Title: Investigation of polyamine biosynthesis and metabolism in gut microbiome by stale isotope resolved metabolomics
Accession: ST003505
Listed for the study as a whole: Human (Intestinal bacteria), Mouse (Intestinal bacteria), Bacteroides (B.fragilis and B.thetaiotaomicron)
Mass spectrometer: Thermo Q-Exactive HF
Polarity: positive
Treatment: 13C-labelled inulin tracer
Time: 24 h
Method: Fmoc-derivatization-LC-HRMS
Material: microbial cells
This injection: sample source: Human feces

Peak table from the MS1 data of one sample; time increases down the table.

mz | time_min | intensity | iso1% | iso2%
279.1697 | 3.77 | 5.1e5 | 21 | -
139.1116 | 3.78 | 1.5e6 | - | -
162.0217 | 3.78 | 9.1e5 | - | -
277.1543 | 3.78 | 7.1e5 | 18 | -
88.0398 | 3.78 | 6.9e5 | - | -
236.0584 | 3.79 | 2.8e6 | 8 | 5
258.0403 | 3.79 | 1.3e6 | 8 | 6
191.0847 | 3.79 | 8.7e5 | 17 | -
281.1162 | 3.79 | 8.5e5 | 11 | -
193.0915 | 3.79 | 6.2e5 | 15 | 17
143.0394 | 3.79 | 6.1e5 | - | -
183.0915 | 3.79 | 5.7e5 | 15 | -
88.0761 | 3.79 | 4.9e5 | - | -
80.0500 | 3.79 | 1.1e6 | - | -
115.0391 | 3.79 | 9.5e5 | - | -
120.0237 | 3.79 | 9.5e5 | - | -
432.2798 | 3.79 | 9.3e5 | 19 | -
109.1014 | 3.81 | 5.7e5 | - | -
100.0841 | 3.81 | 5.3e5 | - | -
97.0652 | 3.81 | 5.0e5 | - | -
397.2076 | 3.82 | 6.5e5 | 17 | -
81.0704 | 3.83 | 2.2e6 | - | -
101.0964 | 3.83 | 1.5e6 | - | -
80.0500 | 3.83 | 9.8e5 | - | -
262.0917 | 3.84 | 2.2e6 | 12 | -
307.1495 | 3.84 | 1.8e6 | 14 | -
288.6784 | 3.84 | 5.8e5 | - | -
81.0704 | 3.84 | 2.2e6 | - | -
136.0214 | 3.84 | 1.7e6 | - | -
115.0391 | 3.84 | 1.5e6 | - | -
130.0080 | 3.85 | 7.8e5 | - | -
149.0447 | 3.85 | 5.8e5 | - | -
102.1280 | 3.86 | 1.2e6 | - | -
130.1227 | 3.86 | 5.0e5 | - | -
115.0391 | 3.87 | 1.4e6 | - | -
149.0447 | 3.87 | 5.3e5 | - | -
80.0500 | 3.88 | 1.1e6 | - | -
97.0651 | 3.88 | 4.9e5 | - | -
135.1167 | 3.89 | 1.3e6 | - | -
130.0080 | 3.89 | 8.0e5 | - | -
130.1540 | 3.90 | 4.8e5 | - | -
491.2494 | 3.91 | 1.1e6 | - | -
81.0704 | 3.92 | 2.3e6 | - | -
87.0809 | 3.92 | 8.0e5 | - | -
121.1013 | 3.92 | 7.5e5 | - | -
106.9922 | 3.92 | 5.1e5 | - | -
143.1429 | 3.93 | 8.6e5 | - | -
111.1170 | 3.93 | 5.4e5 | - | -
79.0548 | 3.94 | 1.9e6 | - | -
102.1280 | 3.94 | 1.2e6 | - | -
149.0447 | 3.94 | 5.8e5 | - | -
136.0214 | 3.95 | 1.6e6 | - | -
80.0500 | 3.95 | 1.0e6 | - | -
91.0394 | 3.96 | 1.7e6 | - | -
259.0532 | 3.96 | 1.1e6 | 14 | -
136.0214 | 3.96 | 1.8e6 | - | -
279.1700 | 3.96 | 1.1e6 | - | -
88.1125 | 3.97 | 6.2e5 | - | -
118.0863 | 3.97 | 5.2e5 | - | -
130.1541 | 3.97 | 4.9e5 | - | -
376.2224 | 3.98 | 5.1e5 | - | -
149.0447 | 3.99 | 6.2e5 | - | -
476.3060 | 3.99 | 6.0e5 | 25 | -
91.0394 | 3.99 | 1.7e6 | - | -
123.0441 | 3.99 | 5.5e5 | 10 | -
128.1071 | 4.00 | 1.1e6 | - | -
102.1280 | 4.00 | 1.1e6 | - | -
130.0080 | 4.01 | 8.1e5 | - | -
146.0268 | 4.01 | 6.5e5 | - | -
135.1167 | 4.02 | 1.1e6 | - | -
100.0841 | 4.02 | 5.3e5 | - | -
344.2538 | 4.02 | 4.7e5 | 28 | -
91.0394 | 4.03 | 1.7e6 | - | -
342.2382 | 4.03 | 1.1e6 | 20 | 3
312.1258 | 4.03 | 7.3e5 | 17 | -
95.0859 | 4.03 | 7.0e5 | - | -
87.0445 | 4.04 | 6.9e5 | - | -
149.9773 | 4.04 | 6.8e5 | - | -
79.0548 | 4.05 | 1.9e6 | - | -
120.0237 | 4.05 | 8.9e5 | - | -
136.0214 | 4.06 | 1.8e6 | - | -
127.1118 | 4.06 | 8.2e5 | - | -
81.0704 | 4.07 | 2.2e6 | - | -
178.0530 | 4.07 | 2.0e6 | 11 | -
146.0268 | 4.07 | 1.2e6 | 13 | -
102.1280 | 4.07 | 1.2e6 | - | -
80.0500 | 4.07 | 1.1e6 | - | -
88.0398 | 4.07 | 1.5e6 | - | -
87.0809 | 4.07 | 8.8e5 | - | -
81.0704 | 4.08 | 2.2e6 | - | -
135.1167 | 4.08 | 1.2e6 | - | -
87.0445 | 4.08 | 6.7e5 | - | -
118.0863 | 4.08 | 6.3e5 | - | -
200.0350 | 4.10 | 8.6e5 | 13 | -
224.0736 | 4.10 | 6.1e5 | 13 | -
491.2495 | 4.10 | 5.7e5 | - | -
130.0080 | 4.11 | 8.2e5 | - | -
106.9922 | 4.11 | 4.9e5 | - | -
247.1285 | 4.12 | 9.0e5 | - | -
143.0394 | 4.12 | 5.5e5 | - | -
136.0214 | 4.13 | 1.7e6 | - | -
149.0448 | 4.13 | 5.6e5 | - | -
130.1540 | 4.15 | 5.9e5 | - | -
81.0704 | 4.16 | 2.2e6 | - | -
102.1280 | 4.16 | 1.1e6 | - | -
130.0080 | 4.18 | 7.6e5 | 6 | -
97.1015 | 4.18 | 6.0e5 | - | -
102.1280 | 4.19 | 1.1e6 | - | -
135.1167 | 4.19 | 1.1e6 | - | -
128.9508 | 4.19 | 6.4e5 | - | -
80.0501 | 4.20 | 1.3e6 | - | -
120.0237 | 4.20 | 9.4e5 | - | -
136.0214 | 4.20 | 1.6e6 | - | -
277.1180 | 4.20 | 1.5e6 | 21 | -
276.1261 | 4.21 | 1.0e6 | 17 | 31
198.1276 | 4.21 | 5.8e5 | 17 | -
88.1126 | 4.23 | 6.2e5 | - | -
102.1280 | 4.23 | 1.1e6 | - | -
116.0528 | 4.24 | 1.7e6 | - | -
135.1167 | 4.24 | 1.1e6 | - | -
108.0527 | 4.24 | 9.4e5 | 5 | -
130.0080 | 4.24 | 7.3e5 | - | -
95.0859 | 4.24 | 6.3e5 | - | -
149.0448 | 4.24 | 5.8e5 | - | -
136.0214 | 4.24 | 1.7e6 | - | -
149.0448 | 4.26 | 6.3e5 | - | -
101.0964 | 4.26 | 1.7e6 | - | -
87.0445 | 4.26 | 5.8e5 | - | -
135.1167 | 4.27 | 1.0e6 | - | -
242.1535 | 4.28 | 1.2e6 | 21 | -
79.0548 | 4.29 | 1.7e6 | - | -
130.1540 | 4.30 | 5.3e5 | - | -
114.0915 | 4.30 | 2.7e6 | - | -
143.1429 | 4.30 | 8.1e5 | - | -
135.1167 | 4.31 | 1.1e6 | - | -
139.1116 | 4.31 | 1.6e6 | - | -
91.0394 | 4.32 | 1.8e6 | - | -
80.0500 | 4.32 | 1.1e6 | - | -
88.1126 | 4.32 | 6.5e5 | 7 | -
130.1540 | 4.32 | 5.7e5 | - | -
439.2910 | 4.33 | 1.4e6 | 27 | 4
149.0447 | 4.33 | 5.9e5 | - | -
81.0704 | 4.34 | 2.2e6 | - | -
114.0915 | 4.34 | 2.6e6 | - | -
100.0841 | 4.34 | 5.2e5 | - | -
79.0548 | 4.35 | 1.8e6 | - | -
83.0861 | 4.35 | 7.2e5 | - | -
505.3015 | 4.36 | 1.1e6 | 28 | -
88.0762 | 4.36 | 4.9e5 | - | -
137.0596 | 4.38 | 6.4e5 | - | -
143.1429 | 4.38 | 8.3e5 | - | -
496.2761 | 4.39 | 2.9e6 | 26 | -
130.1540 | 4.39 | 5.8e5 | - | -
120.0809 | 4.39 | 5.1e5 | - | -
130.0080 | 4.40 | 7.4e5 | - | -
316.1287 | 4.40 | 1.2e6 | 19 | -
106.9922 | 4.40 | 4.7e5 | - | -
149.0447 | 4.41 | 5.9e5 | - | -
79.0548 | 4.42 | 1.8e6 | - | -
135.1167 | 4.42 | 1.1e6 | - | -
81.0704 | 4.42 | 2.3e6 | - | -
143.0394 | 4.43 | 6.7e5 | - | -
134.0599 | 4.43 | 6.0e5 | - | -
118.0652 | 4.43 | 5.8e5 | - | -
136.0214 | 4.44 | 1.8e6 | - | -
229.1543 | 4.46 | 4.8e5 | - | -
376.1861 | 4.47 | 2.2e6 | 43 | -
751.3646 | 4.47 | 1.3e6 | 44 | -
135.1167 | 4.47 | 1.2e6 | - | -
120.0237 | 4.48 | 9.1e5 | - | -
149.0447 | 4.48 | 5.6e5 | - | -
128.9508 | 4.49 | 5.4e5 | - | -
80.0500 | 4.50 | 1.1e6 | - | -
136.0214 | 4.51 | 1.7e6 | - | -
284.1389 | 4.51 | 6.3e5 | 21 | -
120.0236 | 4.52 | 8.4e5 | - | -
149.0447 | 4.53 | 5.7e5 | - | -
143.1066 | 4.53 | 5.2e5 | - | -
129.1274 | 4.54 | 8.3e5 | - | -
108.0527 | 4.55 | 1.0e6 | - | -
758.4068 | 4.55 | 1.1e6 | 45 | 11
318.6727 | 4.55 | 8.6e5 | 32 | -
379.7072 | 4.56 | 2.9e6 | 47 | -
111.0806 | 4.56 | 5.0e5 | - | -
636.3382 | 4.56 | 8.4e5 | - | -
473.2754 | 4.56 | 5.6e5 | - | -
120.0237 | 4.57 | 8.6e5 | - | -
118.0863 | 4.57 | 6.8e5 | 4 | -
207.1070 | 4.57 | 5.7e5 | 24 | -
79.0548 | 4.59 | 1.8e6 | - | -
101.0964 | 4.59 | 1.5e6 | - | -
139.1116 | 4.59 | 1.5e6 | - | -
205.1003 | 4.59 | 7.0e5 | 13 | -
81.0704 | 4.59 | 2.3e6 | - | -
149.0447 | 4.59 | 6.3e5 | - | -
130.1549 | 4.60 | 5.2e5 | - | -
204.1051 | 4.60 | 4.8e5 | 12 | -
101.0964 | 4.61 | 1.5e6 | - | -
135.1167 | 4.62 | 1.1e6 | - | -
91.0394 | 4.63 | 1.7e6 | - | -
